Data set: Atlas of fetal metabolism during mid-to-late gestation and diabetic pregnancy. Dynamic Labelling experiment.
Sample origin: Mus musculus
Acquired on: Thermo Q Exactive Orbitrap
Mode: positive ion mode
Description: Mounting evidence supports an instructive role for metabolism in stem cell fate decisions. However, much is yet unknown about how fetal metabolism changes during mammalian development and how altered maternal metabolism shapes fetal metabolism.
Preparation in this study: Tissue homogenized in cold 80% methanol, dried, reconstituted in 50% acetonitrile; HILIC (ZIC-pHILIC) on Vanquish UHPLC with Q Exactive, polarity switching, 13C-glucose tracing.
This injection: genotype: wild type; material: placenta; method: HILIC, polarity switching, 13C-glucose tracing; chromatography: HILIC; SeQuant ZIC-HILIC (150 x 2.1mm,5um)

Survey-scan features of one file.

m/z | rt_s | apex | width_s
143.118 | 738 | 5.6e3 | 24
319.160 | 738 | 4.0e3 | 20
231.133 | 738 | 3.0e3 | 41
199.144 | 738 | 2.4e3 | 24
144.927 | 741 | 6.1e4 | 24
112.076 | 741 | 7.5e3 | 132
143.070 | 741 | 3.0e3 | 54
240.930 | 741 | 2.8e3 | 41
188.128 | 741 | 2.7e3 | 61
261.159 | 741 | 2.7e3 | 27
255.231 | 741 | 2.4e3 | 30
300.897 | 745 | 3.8e3 | 77
128.082 | 745 | 3.5e3 | 30
202.068 | 748 | 4.8e3 | 74
145.133 | 748 | 3.7e3 | 17
130.958 | 748 | 3.6e3 | 102
179.106 | 748 | 2.6e3 | 27
117.102 | 752 | 1.9e4 | 30
362.022 | 752 | 8.1e3 | 112
304.899 | 752 | 5.1e3 | 119
375.936 | 752 | 3.2e3 | 57
273.959 | 752 | 3.1e3 | 60
400.855 | 752 | 3.1e3 | 74
124.087 | 752 | 2.4e3 | 24
296.925 | 755 | 1.6e4 | 94
374.902 | 755 | 1.6e4 | 81
103.087 | 755 | 5.9e3 | 60
438.840 | 755 | 4.5e3 | 50
311.944 | 755 | 3.4e3 | 54
228.006 | 755 | 3.2e3 | 94
214.983 | 755 | 2.6e3 | 41
157.133 | 755 | 2.4e3 | 27
664.783 | 758 | 2.1e4 | 33
335.156 | 758 | 5.8e3 | 91
196.967 | 758 | 5.4e3 | 70
362.896 | 758 | 4.2e3 | 95
378.873 | 758 | 4.1e3 | 67
422.864 | 758 | 4.1e3 | 84
351.936 | 758 | 3.1e3 | 44
202.933 | 762 | 5.2e3 | 108
